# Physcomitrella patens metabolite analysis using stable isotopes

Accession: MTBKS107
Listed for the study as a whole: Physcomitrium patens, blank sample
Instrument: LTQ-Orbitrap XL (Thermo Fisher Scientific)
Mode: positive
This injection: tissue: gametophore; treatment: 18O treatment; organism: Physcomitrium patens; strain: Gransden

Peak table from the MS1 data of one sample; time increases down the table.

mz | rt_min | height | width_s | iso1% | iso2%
265.141 | 5.53 | 3.0e4 | 10 | - | -
277.950 | 5.53 | 2.5e4 | 7 | - | -
199.988 | 5.53 | 1.9e4 | 14 | - | -
127.039 | 5.53 | 1.7e4 | 13 | - | -
200.076 | 5.53 | 1.7e4 | 9 | - | -
559.023 | 5.53 | 1.7e4 | 9 | - | -
201.993 | 5.53 | 1.6e4 | 14 | - | -
247.069 | 5.56 | 1.3e5 | 9 | - | -
144.006 | 5.56 | 8.7e4 | 7 | - | -
182.985 | 5.56 | 8.3e4 | 18 | - | -
283.045 | 5.56 | 7.6e4 | 7 | - | -
345.036 | 5.56 | 7.5e4 | 5 | - | -
521.067 | 5.56 | 4.6e4 | 11 | - | -
502.003 | 5.56 | 4.3e4 | 7 | - | -
399.145 | 5.56 | 4.0e4 | 9 | - | -
463.132 | 5.56 | 3.2e4 | 7 | - | -
145.119 | 5.56 | 3.1e4 | 7 | - | -
355.983 | 5.56 | 2.3e4 | 7 | - | -
476.092 | 5.56 | 2.3e4 | 7 | - | -
440.012 | 5.56 | 1.7e4 | 7 | - | -
440.116 | 5.59 | 1.3e5 | 9 | - | -
569.090 | 5.59 | 1.1e5 | 7 | - | -
596.100 | 5.59 | 9.4e4 | 7 | - | -
332.145 | 5.59 | 9.2e4 | 7 | - | -
260.053 | 5.59 | 7.7e4 | 11 | - | -
141.959 | 5.59 | 6.7e4 | 18 | - | -
467.127 | 5.59 | 6.7e4 | 7 | - | -
166.576 | 5.59 | 6.3e4 | 7 | - | -
626.110 | 5.59 | 6.2e4 | 7 | - | -
171.017 | 5.59 | 5.4e4 | 7 | - | -
512.070 | 5.59 | 5.2e4 | 5 | - | -
213.097 | 5.59 | 5.1e4 | 7 | - | -
396.090 | 5.62 | 1.3e5 | 7 | - | -
143.063 | 5.62 | 1.3e5 | 7 | - | -
286.113 | 5.62 | 1.1e5 | 7 | - | -
104.107 | 5.62 | 1.1e5 | 6 | - | -
423.101 | 5.62 | 1.1e5 | 7 | - | -
309.060 | 5.62 | 1.1e5 | 7 | - | -
150.076 | 5.62 | 8.8e4 | 9 | - | -
273.037 | 5.62 | 6.3e4 | 9 | - | -
268.103 | 5.62 | 6.2e4 | 9 | - | -
448.166 | 5.62 | 6.0e4 | 7 | - | -
382.075 | 5.62 | 4.9e4 | 7 | - | -
159.025 | 5.62 | 4.3e4 | 7 | - | -
277.139 | 5.62 | 4.2e4 | 9 | - | -
219.027 | 5.62 | 3.5e4 | 7 | - | -
156.077 | 5.62 | 3.5e4 | 9 | - | -
409.085 | 5.62 | 3.4e4 | 7 | - | -
181.071 | 5.62 | 3.1e4 | 7 | - | -
120.061 | 5.62 | 3.1e4 | 9 | - | -
528.132 | 5.62 | 3.0e4 | 7 | - | -
106.055 | 5.62 | 2.4e4 | 6 | - | -
197.718 | 5.62 | 2.1e4 | 14 | - | -
275.053 | 5.62 | 1.4e4 | 9 | - | -
196.095 | 5.66 | 1.3e5 | 11 | - | -
359.014 | 5.66 | 9.4e4 | 7 | - | -
216.063 | 5.66 | 9.2e4 | 7 | - | -
281.621 | 5.66 | 7.0e4 | 7 | - | -
231.038 | 5.66 | 6.4e4 | 5 | - | -
198.097 | 5.66 | 2.8e4 | 6 | - | -
133.066 | 5.66 | 2.5e4 | 13 | - | -
259.021 | 5.66 | 2.4e4 | 14 | - | -
291.048 | 5.66 | 2.4e4 | 11 | - | -
562.235 | 5.66 | 2.2e4 | 11 | - | -
277.032 | 5.66 | 2.1e4 | 11 | - | -
329.003 | 5.66 | 1.9e4 | 9 | - | -
239.087 | 5.69 | 6.7e4 | 7 | - | -
533.018 | 5.69 | 6.7e4 | 5 | - | -
630.995 | 5.69 | 5.7e4 | 7 | - | -
291.907 | 5.69 | 5.5e4 | 14 | - | -
435.041 | 5.69 | 5.2e4 | 7 | - | -
266.098 | 5.69 | 4.8e4 | 7 | - | -
424.085 | 5.69 | 4.0e4 | 9 | - | -
446.834 | 5.69 | 4.0e4 | 7 | - | -
416.873 | 5.69 | 3.5e4 | 8 | - | -
399.981 | 5.69 | 3.4e4 | 7 | - | -
238.928 | 5.69 | 3.4e4 | 14 | - | -
156.042 | 5.69 | 3.0e4 | 9 | - | -
239.936 | 5.69 | 2.9e4 | 10 | - | -
410.070 | 5.69 | 2.5e4 | 8 | - | -
311.965 | 5.69 | 2.5e4 | 8 | - | -
377.024 | 5.69 | 2.5e4 | 7 | - | -
134.037 | 5.69 | 2.5e4 | 8 | - | -
507.919 | 5.69 | 2.2e4 | 7 | - | -
180.087 | 5.69 | 2.2e4 | 11 | - | -
134.039 | 5.69 | 2.0e4 | 8 | - | -
134.052 | 5.69 | 1.7e4 | 8 | - | -
409.942 | 5.69 | 1.6e4 | 10 | - | -
172.001 | 5.69 | 1.4e4 | 12 | - | -
294.938 | 5.71 | 1.4e5 | 8 | - | -
392.915 | 5.71 | 1.2e5 | 8 | - | -
267.082 | 5.71 | 1.1e5 | 8 | - | -
658.990 | 5.71 | 1.1e5 | 8 | - | -
561.013 | 5.71 | 9.5e4 | 8 | - | -
427.976 | 5.71 | 8.2e4 | 8 | - | -
279.130 | 5.71 | 7.4e4 | 8 | - | -
134.048 | 5.71 | 5.8e4 | 10 | - | -
329.999 | 5.71 | 5.5e4 | 8 | - | -
623.929 | 5.71 | 5.2e4 | 7 | - | -
525.953 | 5.71 | 5.1e4 | 7 | - | -
134.049 | 5.71 | 4.5e4 | 8 | - | -
100.988 | 5.71 | 4.3e4 | 12 | - | -
475.084 | 5.71 | 4.2e4 | 5 | - | -
134.040 | 5.71 | 4.1e4 | 8 | - | -
671.038 | 5.71 | 4.1e4 | 7 | - | -
490.892 | 5.71 | 4.1e4 | 8 | - | -
428.213 | 5.71 | 4.1e4 | 19 | - | -
573.061 | 5.71 | 3.9e4 | 7 | - | -
134.050 | 5.71 | 3.5e4 | 8 | - | -
437.117 | 5.71 | 3.4e4 | 8 | - | -
478.963 | 5.71 | 3.4e4 | 8 | - | -
546.050 | 5.71 | 3.2e4 | 7 | - | -
364.064 | 5.71 | 3.2e4 | 8 | - | -
378.081 | 5.71 | 3.1e4 | 8 | - | -
644.027 | 5.71 | 2.8e4 | 7 | - | -
463.027 | 5.71 | 2.1e4 | 7 | - | -
563.908 | 5.71 | 2.0e4 | 8 | - | -
130.053 | 5.71 | 1.9e4 | 18 | - | -
465.931 | 5.71 | 1.9e4 | 8 | - | -
365.050 | 5.71 | 1.6e4 | 8 | - | -
513.065 | 5.71 | 1.6e4 | 9 | - | -
148.073 | 5.74 | 1.4e5 | 10 | - | -
574.045 | 5.74 | 1.4e5 | 7 | - | -
831.123 | 5.74 | 1.2e5 | 5 | - | -
378.091 | 5.74 | 1.2e5 | 7 | - | -
733.146 | 5.74 | 1.1e5 | 7 | - | -
391.122 | 5.74 | 1.1e5 | 8 | - | -
476.068 | 5.74 | 9.3e4 | 7 | - | -
783.031 | 5.74 | 8.7e4 | 7 | - | -
713.132 | 5.74 | 8.3e4 | 10 | - | -
769.999 | 5.74 | 8.3e4 | 7 | - | -
245.053 | 5.74 | 7.3e4 | 8 | - | -
365.059 | 5.74 | 6.8e4 | 8 | - | -
463.036 | 5.74 | 6.7e4 | 8 | - | -
867.976 | 5.74 | 6.3e4 | 7 | - | -
441.007 | 5.74 | 5.8e4 | 7 | - | -
330.142 | 5.74 | 5.5e4 | 8 | - | -
476.058 | 5.74 | 4.9e4 | 7 | - | -
428.119 | 5.74 | 4.9e4 | 8 | - | -
101.071 | 5.74 | 4.7e4 | 7 | - | -
700.100 | 5.74 | 4.6e4 | 10 | - | -
348.857 | 5.74 | 4.2e4 | 8 | - | -
380.986 | 5.74 | 4.1e4 | 10 | - | -
282.050 | 5.74 | 4.1e4 | 8 | - | -
881.008 | 5.74 | 3.9e4 | 7 | - | -
569.159 | 5.74 | 3.7e4 | 8 | - | -
526.096 | 5.74 | 3.6e4 | 7 | - | -
1014.046 | 5.74 | 3.6e4 | 7 | - | -
188.032 | 5.74 | 3.3e4 | 8 | - | -
445.826 | 5.74 | 3.1e4 | 8 | - | -
350.085 | 5.74 | 2.8e4 | 10 | - | -
576.940 | 5.74 | 2.7e4 | 7 | - | -
188.633 | 5.74 | 2.6e4 | 52 | - | -
188.636 | 5.74 | 2.5e4 | 34 | - | -
197.721 | 5.74 | 2.4e4 | 17 | - | -
193.930 | 5.74 | 2.4e4 | 15 | - | -
517.023 | 5.74 | 2.4e4 | 5 | - | -
481.895 | 5.74 | 2.4e4 | 8 | - | -
556.128 | 5.74 | 2.3e4 | 8 | - | -
188.630 | 5.74 | 2.3e4 | 38 | - | -
188.639 | 5.74 | 2.2e4 | 36 | - | -
811.108 | 5.74 | 2.1e4 | 7 | - | -
231.027 | 5.74 | 2.0e4 | 10 | - | -
188.643 | 5.74 | 2.0e4 | 34 | - | -
188.612 | 5.74 | 1.9e4 | 52 | - | -
188.608 | 5.74 | 1.8e4 | 38 | - | -
451.934 | 5.74 | 1.5e4 | 7 | - | -
635.169 | 5.77 | 1.0e5 | 7 | - | -
391.113 | 5.77 | 9.4e4 | 8 | - | -
537.192 | 5.77 | 8.9e4 | 7 | - | -
665.039 | 5.77 | 7.9e4 | 12 | 17 | -
147.069 | 5.77 | 6.0e4 | 15 | - | -
147.068 | 5.77 | 5.9e4 | 10 | - | -
147.088 | 5.77 | 5.4e4 | 8 | - | -
147.086 | 5.77 | 4.2e4 | 10 | - | -
147.065 | 5.77 | 3.9e4 | 7 | - | -
147.096 | 5.77 | 3.7e4 | 8 | - | -
273.119 | 5.77 | 3.7e4 | 10 | - | -
291.130 | 5.77 | 3.0e4 | 12 | - | -
147.061 | 5.77 | 3.0e4 | 10 | - | -
177.087 | 5.77 | 2.9e4 | 8 | - | -
763.016 | 5.77 | 2.9e4 | 8 | - | -
494.926 | 5.77 | 2.4e4 | 8 | - | -
377.096 | 5.77 | 2.3e4 | 8 | - | -
116.011 | 5.77 | 2.2e4 | 12 | - | -
527.055 | 5.77 | 2.1e4 | 7 | - | -
147.092 | 5.77 | 2.1e4 | 12 | - | -
625.032 | 5.77 | 2.0e4 | 7 | - | -
147.113 | 5.77 | 1.8e4 | 8 | - | -
537.354 | 5.77 | 1.8e4 | 10 | - | -
798.077 | 5.77 | 1.8e4 | 7 | - | -
197.715 | 5.77 | 1.6e4 | 14 | - | -
223.092 | 5.77 | 1.6e4 | 7 | - | -
578.868 | 5.77 | 1.5e4 | 10 | - | -
129.127 | 5.77 | 1.4e4 | 48 | - | -
489.193 | 5.77 | 1.4e4 | 8 | - | -
578.582 | 5.77 | 1.4e4 | 26 | - | -
600.133 | 5.79 | 8.9e4 | 8 | - | -
185.032 | 5.79 | 7.7e4 | 12 | - | -
147.084 | 5.79 | 5.5e4 | 12 | - | -
